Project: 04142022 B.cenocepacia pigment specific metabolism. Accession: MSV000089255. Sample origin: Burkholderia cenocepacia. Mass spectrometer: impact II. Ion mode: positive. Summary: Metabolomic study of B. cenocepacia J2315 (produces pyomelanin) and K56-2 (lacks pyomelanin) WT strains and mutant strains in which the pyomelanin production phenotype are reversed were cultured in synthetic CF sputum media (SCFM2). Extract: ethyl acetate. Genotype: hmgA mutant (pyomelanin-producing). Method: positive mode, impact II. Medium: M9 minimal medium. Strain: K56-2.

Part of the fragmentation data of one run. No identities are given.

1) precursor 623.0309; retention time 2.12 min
|ProductMz|intensity|
|---|---|
|269.936|0.16|
|289.943|0.29|
|290.927|0.15|
|331.953|0.36|
|351.960|0.24|
|393.970|0.58|
|413.976|0.37|
|415.973|0.25|
|455.988|0.37|
|475.994|0.42|
|477.989|0.61|
|540.006|1.00|
|558.018|0.41|
|623.032|0.95|

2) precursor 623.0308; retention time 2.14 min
|ProductMz|intensity|
|---|---|
|125.991|0.12|
|289.944|0.15|
|331.955|0.31|
|351.961|0.17|
|353.956|0.12|
|393.970|0.44|
|413.977|0.26|
|415.972|0.22|
|455.988|0.27|
|475.995|0.33|
|477.989|0.44|
|540.006|0.78|
|558.017|0.30|
|623.031|1.00|

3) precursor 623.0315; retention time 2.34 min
|ProductMz|intensity|
|---|---|
|125.991|0.14|
|269.936|0.13|
|289.943|0.19|
|331.954|0.27|
|351.959|0.19|
|393.970|0.41|
|413.977|0.26|
|415.973|0.25|
|455.988|0.31|
|475.995|0.28|
|477.990|0.44|
|540.006|0.84|
|558.017|0.30|
|623.032|1.00|

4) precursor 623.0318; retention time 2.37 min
|ProductMz|intensity|
|---|---|
|269.936|0.18|
|289.945|0.24|
|331.954|0.36|
|351.959|0.25|
|393.971|0.56|
|413.977|0.32|
|415.973|0.28|
|455.987|0.37|
|475.995|0.43|
|477.989|0.51|
|540.007|0.97|
|541.010|0.16|
|558.017|0.37|
|623.031|1.00|

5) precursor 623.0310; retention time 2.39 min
|ProductMz|intensity|
|---|---|
|125.991|0.17|
|269.936|0.15|
|289.943|0.16|
|331.954|0.29|
|351.961|0.24|
|393.970|0.49|
|413.977|0.29|
|415.973|0.25|
|455.988|0.34|
|475.994|0.36|
|477.990|0.51|
|540.007|0.83|
|558.018|0.31|
|623.032|1.00|

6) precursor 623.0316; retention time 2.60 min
|ProductMz|intensity|
|---|---|
|269.937|0.14|
|289.943|0.20|
|290.928|0.19|
|331.954|0.38|
|351.961|0.23|
|393.972|0.54|
|413.978|0.29|
|415.974|0.30|
|455.987|0.37|
|475.994|0.40|
|477.989|0.49|
|540.007|0.95|
|558.018|0.31|
|623.032|1.00|

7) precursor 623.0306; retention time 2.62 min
|ProductMz|intensity|
|---|---|
|269.937|0.13|
|289.944|0.20|
|331.954|0.25|
|351.960|0.15|
|393.970|0.47|
|413.977|0.30|
|415.971|0.17|
|455.987|0.31|
|475.995|0.35|
|477.990|0.42|
|540.007|0.81|
|541.011|0.11|
|558.017|0.23|
|623.031|1.00|

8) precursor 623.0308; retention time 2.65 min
|ProductMz|intensity|
|---|---|
|125.991|0.14|
|269.937|0.12|
|289.942|0.17|
|331.953|0.28|
|351.959|0.18|
|393.970|0.41|
|413.977|0.23|
|415.973|0.23|
|455.987|0.30|
|475.993|0.32|
|477.989|0.44|
|540.007|0.83|
|558.016|0.30|
|623.032|1.00|

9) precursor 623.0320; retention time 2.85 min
|ProductMz|intensity|
|---|---|
|289.943|0.19|
|291.940|0.12|
|331.954|0.26|
|351.959|0.21|
|393.970|0.43|
|413.977|0.28|
|415.973|0.27|
|455.987|0.30|
|475.993|0.31|
|477.990|0.40|
|540.007|0.80|
|541.008|0.12|
|558.017|0.33|
|623.032|1.00|

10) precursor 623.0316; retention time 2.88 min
|ProductMz|intensity|
|---|---|
|269.936|0.12|
|287.947|0.11|
|290.929|0.13|
|331.954|0.25|
|351.959|0.16|
|393.970|0.34|
|413.977|0.21|
|415.972|0.22|
|455.988|0.29|
|475.994|0.30|
|477.989|0.41|
|540.006|0.72|
|558.016|0.28|
|623.032|1.00|

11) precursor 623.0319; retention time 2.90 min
|ProductMz|intensity|
|---|---|
|125.991|0.12|
|269.938|0.11|
|289.944|0.14|
|331.955|0.28|
|351.963|0.19|
|393.971|0.36|
|413.978|0.24|
|415.972|0.20|
|455.989|0.23|
|475.994|0.26|
|477.989|0.42|
|540.007|0.79|
|558.019|0.32|
|623.031|1.00|

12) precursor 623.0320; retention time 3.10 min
|ProductMz|intensity|
|---|---|
|125.991|0.15|
|269.938|0.17|
|289.943|0.21|
|331.954|0.35|
|351.961|0.26|
|393.970|0.58|
|413.976|0.33|
|415.973|0.31|
|455.987|0.34|
|475.993|0.40|
|477.990|0.58|
|540.007|0.88|
|558.017|0.40|
|623.032|1.00|

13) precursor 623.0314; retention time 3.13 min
|ProductMz|intensity|
|---|---|
|289.943|0.17|
|290.929|0.11|
|331.953|0.26|
|351.960|0.15|
|393.970|0.34|
|413.977|0.20|
|415.974|0.18|
|455.987|0.25|
|475.995|0.28|
|477.989|0.40|
|540.006|0.70|
|541.008|0.11|
|558.017|0.24|
|623.032|1.00|

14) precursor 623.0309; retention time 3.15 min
|ProductMz|intensity|
|---|---|
|125.991|0.13|
|269.936|0.14|
|289.943|0.15|
|331.954|0.22|
|351.960|0.16|
|393.971|0.40|
|413.977|0.23|
|415.973|0.18|
|455.989|0.25|
|475.995|0.31|
|477.990|0.40|
|540.006|0.64|
|558.017|0.27|
|623.031|1.00|

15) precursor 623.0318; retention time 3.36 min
|ProductMz|intensity|
|---|---|
|125.991|0.13|
|289.944|0.21|
|290.928|0.14|
|331.954|0.35|
|351.959|0.21|
|393.971|0.52|
|413.977|0.32|
|415.973|0.27|
|455.988|0.31|
|475.994|0.39|
|477.990|0.51|
|540.006|0.82|
|558.018|0.34|
|623.032|1.00|

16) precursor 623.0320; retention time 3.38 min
|ProductMz|intensity|
|---|---|
|125.991|0.16|
|289.943|0.21|
|290.928|0.12|
|331.953|0.22|
|351.960|0.17|
|393.970|0.43|
|413.977|0.26|
|415.972|0.24|
|455.987|0.25|
|475.995|0.31|
|477.989|0.42|
|540.006|0.80|
|558.016|0.29|
|623.031|1.00|

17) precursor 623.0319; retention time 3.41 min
|ProductMz|intensity|
|---|---|
|125.992|0.12|
|269.937|0.10|
|289.942|0.15|
|331.954|0.23|
|351.959|0.19|
|393.971|0.36|
|413.977|0.27|
|415.971|0.16|
|455.988|0.29|
|475.993|0.27|
|477.989|0.39|
|540.005|0.75|
|558.017|0.25|
|623.031|1.00|

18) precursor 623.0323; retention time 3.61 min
|ProductMz|intensity|
|---|---|
|125.991|0.16|
|269.939|0.17|
|289.944|0.19|
|331.954|0.35|
|351.960|0.25|
|393.971|0.55|
|413.977|0.29|
|415.972|0.28|
|455.987|0.35|
|475.994|0.40|
|477.991|0.53|
|540.006|0.91|
|558.018|0.36|
|623.032|1.00|

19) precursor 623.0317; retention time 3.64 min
|ProductMz|intensity|
|---|---|
|269.937|0.13|
|289.943|0.21|
|331.954|0.21|
|351.961|0.21|
|393.971|0.40|
|413.977|0.31|
|415.973|0.25|
|455.988|0.25|
|475.992|0.30|
|477.989|0.45|
|540.006|0.74|
|541.010|0.11|
|558.016|0.28|
|623.032|1.00|

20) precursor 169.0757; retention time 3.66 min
|ProductMz|intensity|
|---|---|
|115.054|0.15|
|169.076|1.00|

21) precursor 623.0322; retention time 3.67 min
|ProductMz|intensity|
|---|---|
|125.991|0.11|
|291.938|0.11|
|329.957|0.11|
|331.953|0.28|
|351.960|0.18|
|393.971|0.39|
|413.977|0.24|
|415.972|0.19|
|455.987|0.25|
|475.994|0.32|
|477.989|0.41|
|540.006|0.70|
|558.018|0.28|
|623.031|1.00|

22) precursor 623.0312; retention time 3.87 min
|ProductMz|intensity|
|---|---|
|125.991|0.12|
|289.944|0.18|
|290.927|0.11|
|331.955|0.30|
|351.959|0.21|
|393.970|0.38|
|413.976|0.24|
|415.974|0.20|
|455.987|0.28|
|475.995|0.29|
|477.989|0.44|
|540.007|0.84|
|558.016|0.29|
|623.032|1.00|

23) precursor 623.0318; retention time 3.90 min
|ProductMz|intensity|
|---|---|
|269.937|0.12|
|289.941|0.16|
|291.938|0.11|
|331.953|0.24|
|351.960|0.15|
|393.971|0.33|
|413.976|0.24|
|415.973|0.23|
|455.988|0.30|
|475.993|0.31|
|477.990|0.39|
|540.008|0.77|
|558.015|0.26|
|623.032|1.00|

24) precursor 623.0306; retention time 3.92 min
|ProductMz|intensity|
|---|---|
|289.944|0.16|
|290.926|0.09|
|331.953|0.20|
|351.959|0.18|
|353.955|0.09|
|393.970|0.33|
|413.978|0.17|
|415.973|0.15|
|455.988|0.26|
|475.994|0.24|
|477.989|0.33|
|540.006|0.66|
|558.016|0.25|
|623.032|1.00|

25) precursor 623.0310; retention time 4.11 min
|ProductMz|intensity|
|---|---|
|125.991|0.14|
|269.937|0.11|
|289.943|0.18|
|331.954|0.25|
|351.961|0.18|
|393.971|0.42|
|413.977|0.26|
|415.972|0.24|
|455.988|0.30|
|475.994|0.29|
|477.989|0.41|
|540.006|0.77|
|558.017|0.33|
|623.033|1.00|

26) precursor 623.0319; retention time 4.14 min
|ProductMz|intensity|
|---|---|
|269.938|0.12|
|289.943|0.18|
|290.929|0.13|
|331.954|0.30|
|351.959|0.17|
|393.972|0.44|
|413.978|0.28|
|415.971|0.21|
|455.987|0.26|
|475.994|0.33|
|477.989|0.40|
|540.007|0.79|
|558.016|0.29|
|623.033|1.00|

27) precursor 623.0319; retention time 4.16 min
|ProductMz|intensity|
|---|---|
|289.943|0.12|
|290.927|0.11|
|331.953|0.25|
|351.961|0.17|
|353.956|0.10|
|393.971|0.39|
|413.978|0.21|
|415.974|0.18|
|455.987|0.25|
|475.994|0.23|
|477.989|0.41|
|540.006|0.70|
|558.018|0.29|
|623.032|1.00|

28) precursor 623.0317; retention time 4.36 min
|ProductMz|intensity|
|---|---|
|125.991|0.16|
|269.936|0.15|
|289.944|0.17|
|331.953|0.26|
|351.960|0.21|
|393.971|0.42|
|413.977|0.28|
|415.972|0.20|
|455.987|0.28|
|475.993|0.30|
|477.989|0.48|
|540.006|0.84|
|558.015|0.26|
|623.032|1.00|

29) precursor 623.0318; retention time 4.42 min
|ProductMz|intensity|
|---|---|
|269.937|0.12|
|289.942|0.15|
|331.953|0.21|
|351.959|0.16|
|393.970|0.40|
|413.976|0.22|
|415.972|0.22|
|455.987|0.31|
|475.994|0.31|
|477.990|0.31|
|540.006|0.70|
|541.008|0.11|
|558.015|0.25|
|623.032|1.00|

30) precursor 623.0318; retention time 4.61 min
|ProductMz|intensity|
|---|---|
|269.937|0.16|
|289.943|0.22|
|291.939|0.15|
|331.955|0.33|
|351.960|0.23|
|393.971|0.52|
|413.977|0.28|
|415.973|0.28|
|455.987|0.30|
|475.994|0.36|
|477.990|0.50|
|540.007|0.86|
|558.017|0.39|
|623.032|1.00|

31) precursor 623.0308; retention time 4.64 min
|ProductMz|intensity|
|---|---|
|125.991|0.14|
|269.938|0.12|
|289.942|0.15|
|331.955|0.28|
|351.960|0.23|
|393.971|0.48|
|413.976|0.22|
|415.971|0.23|
|455.988|0.28|
|475.993|0.34|
|477.989|0.46|
|540.006|0.87|
|558.015|0.26|
|623.031|1.00|

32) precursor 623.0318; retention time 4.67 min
|ProductMz|intensity|
|---|---|
|269.937|0.12|
|287.948|0.11|
|289.943|0.16|
|331.953|0.22|
|351.961|0.16|
|393.970|0.39|
|413.977|0.24|
|415.973|0.19|
|455.988|0.28|
|475.993|0.31|
|477.990|0.41|
|540.005|0.70|
|558.017|0.26|
|623.031|1.00|

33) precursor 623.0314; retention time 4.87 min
|ProductMz|intensity|
|---|---|
|125.992|0.13|
|289.944|0.19|
|290.927|0.13|
|331.954|0.28|
|351.961|0.19|
|393.971|0.43|
|413.977|0.24|
|415.972|0.18|
|455.989|0.27|
|475.994|0.29|
|477.990|0.40|
|540.006|0.78|
|558.017|0.24|
|623.031|1.00|

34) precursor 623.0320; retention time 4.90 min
|ProductMz|intensity|
|---|---|
|289.942|0.14|
|331.953|0.24|
|333.950|0.11|
|351.961|0.15|
|393.972|0.36|
|413.977|0.21|
|415.973|0.20|
|455.989|0.24|
|475.993|0.27|
|477.989|0.44|
|540.006|0.66|
|541.008|0.11|
|558.016|0.29|
|623.031|1.00|

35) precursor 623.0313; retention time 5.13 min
|ProductMz|intensity|
|---|---|
|125.991|0.12|
|289.943|0.16|
|290.928|0.15|
|331.954|0.22|
|351.959|0.19|
|393.970|0.33|
|413.977|0.21|
|415.971|0.17|
|455.988|0.29|
|475.995|0.34|
|477.988|0.36|
|540.006|0.73|
|558.016|0.28|
|623.031|1.00|

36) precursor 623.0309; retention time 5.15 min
|ProductMz|intensity|
|---|---|
|125.991|0.16|
|269.938|0.12|
|289.943|0.17|
|331.954|0.24|
|351.961|0.17|
|393.969|0.46|
|413.978|0.24|
|415.972|0.17|
|455.987|0.26|
|475.994|0.32|
|477.988|0.47|
|540.006|0.71|
|558.018|0.30|
|623.031|1.00|

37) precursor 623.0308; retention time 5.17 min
|ProductMz|intensity|
|---|---|
|125.991|0.12|
|269.937|0.11|
|289.943|0.17|
|331.954|0.26|
|351.962|0.13|
|393.970|0.37|
|413.977|0.25|
|415.972|0.20|
|455.988|0.27|
|475.993|0.27|
|477.990|0.38|
|540.006|0.88|
|558.016|0.25|
|623.031|1.00|

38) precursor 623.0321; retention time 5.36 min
|ProductMz|intensity|
|---|---|
|289.942|0.21|
|290.928|0.12|
|291.939|0.12|
|331.954|0.24|
|351.960|0.17|
|393.969|0.43|
|413.977|0.21|
|415.971|0.23|
|455.987|0.26|
|475.995|0.26|
|477.991|0.40|
|540.006|0.77|
|558.016|0.25|
|623.032|1.00|

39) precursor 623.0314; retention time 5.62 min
|ProductMz|intensity|
|---|---|
|125.991|0.11|
|269.937|0.10|
|289.943|0.18|
|331.953|0.28|
|351.960|0.18|
|393.970|0.36|
|413.978|0.23|
|415.973|0.23|
|455.987|0.22|
|475.994|0.30|
|477.989|0.43|
|540.006|0.70|
|558.016|0.22|
|623.031|1.00|

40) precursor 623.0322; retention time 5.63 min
|ProductMz|intensity|
|---|---|
|125.991|0.13|
|269.935|0.15|
|289.943|0.17|
|331.953|0.28|
|351.961|0.17|
|393.969|0.43|
|413.977|0.25|
|415.972|0.20|
|455.986|0.26|
|475.993|0.31|
|477.989|0.42|
|540.006|0.76|
|558.018|0.26|
|623.033|1.00|

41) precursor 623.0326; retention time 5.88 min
|ProductMz|intensity|
|---|---|
|125.991|0.12|
|269.936|0.12|
|289.944|0.21|
|331.953|0.26|
|351.959|0.16|
|393.970|0.44|
|413.977|0.20|
|415.972|0.19|
|455.988|0.28|
|475.992|0.29|
|477.988|0.38|
|540.006|0.70|
|558.016|0.29|
|623.031|1.00|

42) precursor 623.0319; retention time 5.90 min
|ProductMz|intensity|
|---|---|
|269.937|0.14|
|289.943|0.18|
|290.928|0.12|
|331.954|0.32|
|351.961|0.17|
|393.971|0.34|
|413.978|0.25|
|415.973|0.21|
|455.988|0.27|
|475.996|0.31|
|477.989|0.37|
|540.006|0.73|
|558.017|0.25|
|623.032|1.00|

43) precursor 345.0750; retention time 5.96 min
|ProductMz|intensity|
|---|---|
|97.076|0.08|
|123.026|0.05|
|171.029|0.09|
|199.025|0.51|
|200.028|0.06|
|211.996|0.41|
|213.002|0.13|
|214.011|0.07|
|227.019|0.27|
|230.960|0.06|
|245.984|0.25|
|261.007|1.00|
|262.010|0.12|
|263.003|0.08|

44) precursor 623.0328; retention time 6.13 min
|ProductMz|intensity|
|---|---|
|289.943|0.15|
|290.928|0.14|
|311.081|0.14|
|331.955|0.27|
|351.960|0.22|
|393.971|0.37|
|413.978|0.28|
|415.974|0.21|
|455.986|0.28|
|475.995|0.28|
|477.990|0.43|
|540.007|0.80|
|558.016|0.31|
|623.032|1.00|

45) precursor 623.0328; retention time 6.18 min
|ProductMz|intensity|
|---|---|
|125.991|0.13|
|269.940|0.12|
|289.941|0.20|
|331.954|0.26|
|351.961|0.20|
|393.971|0.38|
|413.976|0.23|
|415.972|0.23|
|455.988|0.29|
|475.993|0.32|
|477.990|0.44|
|540.007|0.77|
|558.017|0.23|
|623.032|1.00|

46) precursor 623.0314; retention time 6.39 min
|ProductMz|intensity|
|---|---|
|289.943|0.18|
|290.925|0.13|
|331.954|0.26|
|333.949|0.13|
|351.963|0.16|
|393.970|0.51|
|413.977|0.28|
|415.971|0.18|
|455.989|0.30|
|475.993|0.31|
|477.990|0.37|
|540.007|0.74|
|558.017|0.30|
|623.033|1.00|

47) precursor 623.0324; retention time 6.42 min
|ProductMz|intensity|
|---|---|
|269.937|0.11|
|289.941|0.17|
|291.939|0.12|
|331.954|0.23|
|351.959|0.22|
|393.970|0.34|
|413.979|0.23|
|415.972|0.24|
|455.988|0.30|
|475.994|0.30|
|477.990|0.42|
|540.007|0.73|
|558.016|0.25|
|623.032|1.00|

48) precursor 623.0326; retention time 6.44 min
|ProductMz|intensity|
|---|---|
|125.991|0.16|
|269.937|0.12|
|289.943|0.19|
|331.954|0.24|
|351.960|0.12|
|393.971|0.35|
|413.976|0.23|
|415.972|0.19|
|455.987|0.28|
|475.994|0.27|
|477.990|0.39|
|540.006|0.73|
|558.017|0.29|
|623.032|1.00|

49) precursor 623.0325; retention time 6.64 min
|ProductMz|intensity|
|---|---|
|269.936|0.15|
|289.943|0.17|
|331.953|0.27|
|333.950|0.11|
|351.962|0.17|
|393.971|0.38|
|413.977|0.25|
|415.971|0.17|
|455.989|0.24|
|475.995|0.29|
|477.989|0.40|
|540.006|0.68|
|558.019|0.27|
|623.033|1.00|

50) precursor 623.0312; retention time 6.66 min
|ProductMz|intensity|
|---|---|
|125.992|0.14|
|289.945|0.14|
|331.955|0.24|
|351.959|0.17|
|393.971|0.38|
|413.977|0.23|
|415.974|0.21|
|455.986|0.32|
|475.992|0.36|
|477.989|0.42|
|540.006|0.81|
|541.009|0.14|
|558.015|0.28|
|623.032|1.00|

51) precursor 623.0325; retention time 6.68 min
|ProductMz|intensity|
|---|---|
|125.992|0.15|
|289.944|0.17|
|290.929|0.12|
|331.956|0.24|
|351.960|0.15|
|393.971|0.33|
|413.977|0.24|
|415.973|0.22|
|455.986|0.25|
|475.994|0.29|
|477.989|0.39|
|540.007|0.75|
|558.017|0.25|
|623.031|1.00|

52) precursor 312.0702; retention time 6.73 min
|ProductMz|intensity|
|---|---|
|85.076|0.31|
|123.044|0.06|
|167.016|0.17|
|168.024|0.12|
|183.011|0.07|
|185.009|0.09|
|198.036|0.07|
|198.988|0.06|
|213.005|0.08|
|214.011|0.12|
|215.991|0.17|
|231.014|1.00|
|248.061|0.05|
|312.070|0.05|

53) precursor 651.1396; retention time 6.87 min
|ProductMz|intensity|
|---|---|
|252.996|1.00|
|253.999|0.11|
|254.991|0.07|
|274.076|0.03|
|337.065|0.39|
|338.066|0.06|

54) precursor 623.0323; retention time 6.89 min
|ProductMz|intensity|
|---|---|
|289.943|0.13|
|290.927|0.13|
|291.938|0.13|
|331.954|0.25|
|351.961|0.19|
|393.972|0.37|
|413.977|0.22|
|415.973|0.21|
|455.987|0.22|
|475.995|0.28|
|477.992|0.38|
|540.007|0.68|
|558.016|0.24|
|623.033|1.00|

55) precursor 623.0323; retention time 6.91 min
|ProductMz|intensity|
|---|---|
|125.991|0.16|
|269.936|0.17|
|289.945|0.15|
|331.953|0.30|
|351.960|0.17|
|393.970|0.48|
|413.977|0.30|
|415.973|0.20|
|455.987|0.24|
|475.992|0.27|
|477.990|0.48|
|540.006|0.83|
|558.016|0.28|
|623.032|1.00|

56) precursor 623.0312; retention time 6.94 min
|ProductMz|intensity|
|---|---|
|125.991|0.19|
|269.936|0.11|
|289.944|0.17|
|331.953|0.28|
|351.961|0.16|
|393.970|0.36|
|413.978|0.27|
|415.971|0.19|
|455.988|0.24|
|475.993|0.31|
|477.989|0.47|
|540.006|0.75|
|558.016|0.32|
|623.031|1.00|

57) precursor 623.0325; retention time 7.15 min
|ProductMz|intensity|
|---|---|
|274.931|0.10|
|289.943|0.17|
|291.939|0.12|
|331.953|0.23|
|351.958|0.16|
|393.971|0.40|
|413.976|0.20|
|415.972|0.19|
|455.989|0.28|
|475.995|0.26|
|477.989|0.39|
|540.005|0.72|
|558.017|0.35|
|623.031|1.00|

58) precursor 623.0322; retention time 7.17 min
|ProductMz|intensity|
|---|---|
|125.990|0.15|
|289.943|0.15|
|291.940|0.13|
|331.952|0.19|
|351.960|0.14|
|393.969|0.40|
|413.977|0.18|
|415.975|0.21|
|455.988|0.33|
|475.994|0.30|
|477.989|0.38|
|540.006|0.75|
|558.017|0.26|
|623.030|1.00|

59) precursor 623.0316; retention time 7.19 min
|ProductMz|intensity|
|---|---|
|289.943|0.12|
|329.960|0.13|
|331.954|0.29|
|351.959|0.22|
|393.971|0.39|
|413.976|0.24|
|415.973|0.20|
|455.988|0.26|
|457.982|0.12|
|475.994|0.25|
|477.990|0.37|
|540.006|0.70|
|558.019|0.24|
|623.031|1.00|

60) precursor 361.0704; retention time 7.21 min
|ProductMz|intensity|
|---|---|
|199.024|0.05|
|210.989|0.05|
|211.996|0.09|
|227.021|0.07|
|242.962|0.07|
|243.968|0.43|
|244.973|0.09|
|258.991|0.04|
|261.007|0.17|
|277.002|1.00|
|278.004|0.12|
|278.997|0.09|
|330.024|0.06|
|361.072|0.06|

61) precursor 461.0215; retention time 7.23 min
|ProductMz|intensity|
|---|---|
|231.014|0.12|
|316.993|0.12|
|333.025|0.45|
|337.002|0.19|
|350.981|0.16|
|364.997|0.39|
|366.004|0.34|
|367.008|0.13|
|383.007|1.00|
|384.011|0.20|
|395.008|0.24|
|413.018|0.65|
|414.021|0.12|
|461.021|0.36|

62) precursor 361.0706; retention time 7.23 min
|ProductMz|intensity|
|---|---|
|199.025|0.06|
|200.951|0.06|
|210.987|0.06|
|211.996|0.05|
|242.961|0.07|
|243.968|0.49|
|244.975|0.10|
|258.991|0.06|
|261.008|0.13|
|261.979|0.06|
|277.002|1.00|
|278.005|0.12|
|279.000|0.08|
|361.070|0.06|

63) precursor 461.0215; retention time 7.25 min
|ProductMz|intensity|
|---|---|
|333.024|0.44|
|337.002|0.13|
|349.974|0.12|
|350.981|0.15|
|364.997|0.39|
|366.003|0.30|
|367.009|0.13|
|383.007|1.00|
|384.010|0.19|
|395.008|0.23|
|396.014|0.12|
|413.018|0.67|
|414.019|0.13|
|461.021|0.35|

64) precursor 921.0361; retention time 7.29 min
|ProductMz|intensity|
|---|---|
|231.015|0.06|
|364.998|0.05|
|376.997|0.04|
|383.007|0.71|
|384.011|0.14|
|385.005|0.07|
|395.007|0.23|
|396.012|0.07|
|413.018|0.31|
|414.017|0.06|
|415.015|0.04|
|461.021|1.00|
|462.024|0.21|
|463.017|0.14|

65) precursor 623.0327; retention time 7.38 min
|ProductMz|intensity|
|---|---|
|125.991|0.12|
|269.937|0.15|
|289.942|0.22|
|331.953|0.32|
|351.961|0.20|
|393.970|0.37|
|413.977|0.29|
|415.974|0.18|
|455.988|0.34|
|475.993|0.28|
|477.991|0.44|
|540.005|0.76|
|558.019|0.29|
|623.032|1.00|

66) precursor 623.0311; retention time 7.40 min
|ProductMz|intensity|
|---|---|
|269.937|0.14|
|289.944|0.18|
|291.939|0.10|
|331.952|0.19|
|351.959|0.16|
|393.970|0.36|
|413.976|0.25|
|415.971|0.21|
|455.987|0.22|
|475.994|0.24|
|477.988|0.37|
|540.007|0.69|
|558.017|0.25|
|623.031|1.00|

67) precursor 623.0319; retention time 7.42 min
|ProductMz|intensity|
|---|---|
|289.943|0.18|
|291.939|0.11|
|331.954|0.24|
|351.960|0.14|
|393.970|0.38|
|395.967|0.11|
|413.977|0.19|
|415.975|0.19|
|455.986|0.28|
|475.994|0.26|
|477.990|0.41|
|540.007|0.74|
|558.017|0.27|
|623.032|1.00|

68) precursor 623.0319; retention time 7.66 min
|ProductMz|intensity|
|---|---|
|269.937|0.11|
|289.943|0.16|
|290.928|0.12|
|331.954|0.24|
|351.960|0.17|
|393.971|0.29|
|413.977|0.21|
|415.971|0.20|
|455.989|0.26|
|475.992|0.29|
|477.989|0.43|
|540.005|0.71|
|558.017|0.28|
|623.032|1.00|

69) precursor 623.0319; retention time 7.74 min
|ProductMz|intensity|
|---|---|
|274.934|0.11|
|289.943|0.17|
|331.954|0.25|
|351.959|0.16|
|393.971|0.32|
|413.978|0.24|
|415.973|0.15|
|455.988|0.20|
|475.994|0.21|
|477.989|0.33|
|540.008|0.61|
|541.011|0.11|
|558.018|0.23|
|623.033|1.00|

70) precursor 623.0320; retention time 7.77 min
|ProductMz|intensity|
|---|---|
|269.936|0.11|
|289.943|0.19|
|291.938|0.11|
|331.955|0.23|
|351.959|0.20|
|393.971|0.36|
|413.977|0.26|
|415.973|0.20|
|455.988|0.25|
|475.993|0.28|
|477.988|0.33|
|540.006|0.72|
|558.017|0.25|
|623.032|1.00|

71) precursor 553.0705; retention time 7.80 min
|ProductMz|intensity|
|---|---|
|94.040|0.09|
|110.035|0.03|
|122.035|1.00|
|123.038|0.07|
|139.061|0.22|
|140.045|0.31|
|141.047|0.02|
|170.038|0.13|
|263.018|0.03|
|278.042|0.09|
|279.045|0.01|
|319.009|0.01|
|339.018|0.02|
|367.012|0.01|

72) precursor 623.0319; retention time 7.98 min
|ProductMz|intensity|
|---|---|
|289.944|0.21|
|290.928|0.11|
|331.954|0.27|
|351.960|0.15|
|393.971|0.33|
|413.978|0.18|
|415.972|0.21|
|455.988|0.24|
|457.985|0.10|
|475.993|0.33|
|477.990|0.38|
|540.007|0.73|
|558.016|0.24|
|623.033|1.00|

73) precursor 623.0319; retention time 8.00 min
|ProductMz|intensity|
|---|---|
|269.935|0.12|
|289.942|0.13|
|329.957|0.10|
|331.955|0.25|
|351.959|0.13|
|393.970|0.33|
|413.978|0.24|
|415.973|0.22|
|455.985|0.22|
|475.995|0.33|
|477.989|0.38|
|540.006|0.80|
|558.016|0.26|
|623.031|1.00|

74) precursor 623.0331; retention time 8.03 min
|ProductMz|intensity|
|---|---|
|269.937|0.13|
|289.942|0.15|
|331.954|0.21|
|351.959|0.15|
|393.971|0.31|
|413.978|0.23|
|415.973|0.14|
|455.987|0.25|
|475.994|0.28|
|477.991|0.37|
|540.006|0.63|
|541.012|0.10|
|558.018|0.22|
|623.031|1.00|

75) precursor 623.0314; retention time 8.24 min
|ProductMz|intensity|
|---|---|
|125.992|0.15|
|269.936|0.12|
|289.943|0.19|
|331.954|0.25|
|351.960|0.15|
|393.971|0.43|
|413.976|0.27|
|415.972|0.17|
|455.988|0.27|
|475.993|0.26|
|477.989|0.41|
|540.006|0.65|
|558.017|0.30|
|623.032|1.00|

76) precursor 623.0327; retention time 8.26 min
|ProductMz|intensity|
|---|---|
|287.948|0.12|
|289.943|0.19|
|331.953|0.26|
|351.961|0.13|
|393.972|0.40|
|413.977|0.21|
|415.973|0.23|
|455.988|0.29|
|475.994|0.29|
|477.990|0.48|
|540.006|0.76|
|541.011|0.11|
|558.018|0.25|
|623.033|1.00|

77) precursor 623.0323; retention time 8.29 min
|ProductMz|intensity|
|---|---|
|125.991|0.11|
|289.943|0.13|
|290.926|0.13|
|331.954|0.24|
|351.960|0.14|
|393.970|0.32|
|413.976|0.21|
|415.971|0.19|
|455.988|0.21|
|475.994|0.25|
|477.990|0.35|
|540.006|0.71|
|558.019|0.24|
|623.033|1.00|

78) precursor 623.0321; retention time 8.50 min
|ProductMz|intensity|
|---|---|
|289.943|0.19|
|290.926|0.13|
|291.939|0.12|
|331.953|0.31|
|351.960|0.15|
|393.971|0.43|
|413.977|0.23|
|415.973|0.23|
|455.986|0.27|
|475.992|0.31|
|477.989|0.43|
|540.005|0.80|
|558.015|0.29|
|623.031|1.00|

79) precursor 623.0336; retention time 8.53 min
|ProductMz|intensity|
|---|---|
|269.937|0.12|
|289.941|0.20|
|290.927|0.12|
|331.954|0.31|
|351.959|0.19|
|393.969|0.40|
|413.979|0.24|
|415.973|0.25|
|455.987|0.26|
|475.993|0.33|
|477.989|0.39|
|540.006|0.76|
|558.018|0.34|
|623.031|1.00|

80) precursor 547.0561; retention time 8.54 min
|ProductMz|intensity|
|---|---|
|123.043|0.16|
|139.021|0.08|
|167.016|0.28|
|171.047|0.19|
|187.024|0.07|
|215.019|1.00|
|216.021|0.08|
|217.014|0.05|
|287.036|0.06|
|331.029|0.06|
|333.043|0.08|
|547.057|0.08|

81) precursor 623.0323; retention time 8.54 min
|ProductMz|intensity|
|---|---|
|125.991|0.14|
|289.944|0.15|
|291.940|0.14|
|331.954|0.33|
|351.958|0.22|
|393.971|0.47|
|413.977|0.26|
|415.973|0.19|
|455.986|0.29|
|475.993|0.38|
|477.991|0.45|
|540.007|0.80|
|558.015|0.25|
|623.031|1.00|

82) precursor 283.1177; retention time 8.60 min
|ProductMz|intensity|
|---|---|
|91.054|0.14|
|119.049|1.00|
|120.052|0.10|
|129.054|0.04|
|283.119|0.03|

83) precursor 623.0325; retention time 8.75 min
|ProductMz|intensity|
|---|---|
|289.943|0.19|
|309.951|0.11|
|331.953|0.30|
|351.961|0.17|
|353.954|0.12|
|393.972|0.43|
|413.977|0.25|
|415.974|0.20|
|455.987|0.31|
|475.994|0.30|
|477.991|0.43|
|540.007|0.81|
|558.016|0.27|
|623.032|1.00|

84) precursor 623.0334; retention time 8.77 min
|ProductMz|intensity|
|---|---|
|125.992|0.12|
|289.943|0.15|
|329.956|0.12|
|331.954|0.24|
|351.960|0.15|
|393.971|0.35|
|413.977|0.24|
|415.976|0.18|
|455.987|0.28|
|475.993|0.18|
|477.988|0.34|
|540.006|0.66|
|558.016|0.27|
|623.032|1.00|

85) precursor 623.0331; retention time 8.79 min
|ProductMz|intensity|
|---|---|
|269.936|0.13|
|289.942|0.20|
|331.953|0.30|
|333.949|0.13|
|351.961|0.18|
|393.971|0.33|
|413.976|0.28|
|415.972|0.26|
|455.988|0.33|
|475.995|0.32|
|477.988|0.48|
|540.005|0.84|
|558.017|0.29|
|623.032|1.00|

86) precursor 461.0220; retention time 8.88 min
|ProductMz|intensity|
|---|---|
|331.010|0.13|
|332.017|0.09|
|333.026|1.00|
|334.029|0.16|
|349.974|0.10|
|364.998|0.31|
|366.004|0.19|
|367.012|0.14|
|379.985|0.10|
|383.008|1.00|
|384.012|0.21|
|385.008|0.13|
|395.009|0.15|
|461.021|0.10|

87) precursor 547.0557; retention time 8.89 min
|ProductMz|intensity|
|---|---|
|123.044|0.07|
|139.022|0.06|
|167.016|0.18|
|171.048|0.16|
|181.032|0.11|
|215.020|1.00|
|216.022|0.10|
|217.017|0.08|
|331.029|0.05|
|333.042|0.07|
|345.044|0.04|

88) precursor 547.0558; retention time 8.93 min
|ProductMz|intensity|
|---|---|
|123.044|0.06|
|139.021|0.07|
|167.015|0.15|
|168.023|0.03|
|169.032|0.03|
|171.047|0.11|
|181.032|0.13|
|215.020|1.00|
|216.022|0.12|
|217.014|0.06|
|331.028|0.03|
|333.042|0.05|
|345.045|0.03|

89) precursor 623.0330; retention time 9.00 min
|ProductMz|intensity|
|---|---|
|125.991|0.12|
|289.943|0.20|
|290.928|0.13|
|331.955|0.22|
|351.961|0.19|
|393.971|0.42|
|413.977|0.20|
|415.972|0.22|
|455.987|0.29|
|475.994|0.32|
|477.988|0.34|
|540.006|0.73|
|558.018|0.24|
|623.031|1.00|

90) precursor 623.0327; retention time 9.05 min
|ProductMz|intensity|
|---|---|
|287.947|0.10|
|289.943|0.12|
|331.952|0.20|
|351.958|0.17|
|393.970|0.36|
|413.976|0.19|
|415.973|0.20|
|455.987|0.29|
|475.994|0.28|
|477.989|0.44|
|540.007|0.70|
|541.010|0.12|
|558.017|0.26|
|623.032|1.00|

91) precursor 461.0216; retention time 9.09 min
|ProductMz|intensity|
|---|---|
|274.013|0.11|
|331.007|0.14|
|333.025|1.00|
|334.028|0.18|
|361.973|0.34|
|364.961|0.29|
|364.997|0.29|
|366.004|0.22|
|367.010|0.20|
|379.984|0.23|
|383.008|0.97|
|384.011|0.21|
|395.008|0.53|
|461.022|0.37|
